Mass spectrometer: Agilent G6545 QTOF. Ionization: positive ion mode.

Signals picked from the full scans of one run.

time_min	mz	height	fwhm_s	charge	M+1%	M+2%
5.23	384.265	5.2e3	4	1	29	-
5.23	366.279	4.9e3	4	1	37	-
5.23	692.029	4.9e3	3	-	-	-
5.23	692.229	4.6e3	3	-	-	-
5.23	693.021	4.4e3	3	1	44	-
5.23	580.522	4.1e3	3	3	62	-
5.23	693.220	3.9e3	3	-	-	-
5.23	692.429	3.6e3	3	-	-	-
5.23	579.697	3.3e3	3	3	77	-
5.23	691.037	3.3e3	3	-	-	-
5.23	580.355	3.1e3	3	3	131	-
5.23	692.822	3.1e3	3	-	-	-
5.23	860.527	3.0e3	3	2	59	-
5.23	693.422	2.9e3	3	-	-	-
5.24	162.004	1.4e4	5	2	23	-
5.24	182.518	1.3e4	6	2	23	-
5.24	237.055	1.0e4	5	1	18	-
5.24	174.531	9.1e3	5	2	21	-
5.24	133.064	6.0e3	5	-	-	-
5.24	118.042	6.0e3	5	-	-	-
5.24	116.053	5.2e3	5	-	-	-
5.24	627.050	4.8e3	4	1	44	-
5.24	132.509	4.4e3	4	-	-	-
5.24	587.861	4.2e3	3	3	55	-
5.24	132.057	4.2e3	5	-	-	-
5.24	169.065	3.6e3	6	-	-	-
5.24	702.027	3.2e3	3	-	-	-
5.24	699.842	3.1e3	3	-	-	-
5.24	115.054	2.8e3	5	-	-	-
5.24	700.042	2.7e3	3	-	-	-
5.25	621.107	1.8e4	3	1	35	10
5.25	197.060	1.6e4	5	-	-	-
5.25	268.073	1.5e4	5	-	-	-
5.25	422.092	1.4e4	3	2	53	-
5.25	225.055	1.1e4	5	-	-	-
5.25	206.067	1.0e4	5	1	17	13
5.25	325.016	9.2e3	5	1	35	-
5.25	358.977	8.1e3	6	1	18	38
5.25	137.023	7.8e3	5	-	-	-
5.25	597.134	7.5e3	3	1	45	25
5.25	637.079	7.4e3	4	-	-	-
5.25	198.067	7.2e3	5	-	-	-
5.25	638.092	6.9e3	4	1	33	-
5.25	370.014	6.6e3	6	-	-	-
5.25	556.128	6.3e3	3	2	64	-
5.25	575.111	5.6e3	6	1	41	22
5.25	700.834	5.1e3	3	-	-	-
5.25	280.067	5.0e3	4	-	-	-
5.25	166.542	5.0e3	4	2	30	-
5.25	430.078	5.0e3	3	2	61	-
5.25	701.034	4.8e3	3	-	-	-
5.25	587.034	4.5e3	3	-	-	-
5.25	701.827	4.3e3	3	-	-	-
5.25	181.065	4.1e3	5	-	-	-
5.25	241.086	3.9e3	5	-	-	-
5.25	170.072	3.6e3	5	-	-	-
5.25	587.695	3.5e3	2	3	103	-
5.25	386.005	3.5e3	5	-	-	-
5.25	605.129	3.4e3	4	1	45	-
5.25	134.506	3.3e3	4	-	-	-
5.25	871.534	3.2e3	2	2	57	-
5.25	371.011	3.2e3	5	-	-	-
5.25	331.003	3.2e3	6	-	-	-
5.25	701.235	3.0e3	3	-	-	-
5.25	280.568	3.0e3	4	-	-	-
5.25	701.627	2.8e3	2	-	-	-
5.25	702.228	2.8e3	3	-	-	-
5.25	702.820	2.8e3	2	-	-	-
5.26	253.050	7.9e3	6	-	-	-
5.26	337.056	6.3e3	6	1	32	31
5.26	136.015	5.3e3	5	-	-	-
5.26	108.021	4.8e3	5	-	-	-
5.26	329.061	4.2e3	5	-	-	-
5.26	498.964	4.1e3	6	1	33	-
5.26	594.371	4.1e3	3	3	63	-
5.26	595.200	3.8e3	3	3	66	-
5.26	146.029	3.6e3	4	-	-	-
5.26	357.055	3.5e3	5	-	-	-
5.26	218.191	3.3e3	4	-	-	-
5.26	543.182	3.1e3	6	-	-	-
5.26	538.228	2.9e3	7	-	-	-
5.26	708.648	2.9e3	3	-	-	-
5.26	595.031	2.8e3	3	3	139	-
5.26	710.437	2.8e3	3	-	-	-
5.26	700.635	2.8e3	3	-	-	-
5.27	299.055	7.8e3	5	1	22	-
5.27	709.639	4.9e3	3	-	-	-
5.27	370.087	4.4e3	5	-	-	-
5.27	709.840	4.2e3	3	-	-	-
5.27	602.537	3.7e3	3	2	42	-
5.27	281.046	3.7e3	4	-	-	-
5.27	710.832	3.7e3	3	-	-	-
5.27	710.630	3.3e3	3	-	-	-
5.27	709.439	3.2e3	3	-	-	-
5.27	719.239	2.9e3	3	-	-	-
5.28	721.381	4.8e3	4	1	53	-
5.28	719.638	3.9e3	3	-	-	-
5.28	719.437	3.9e3	3	-	-	-
5.28	718.646	3.5e3	3	-	-	-
5.28	601.709	3.5e3	3	3	70	-
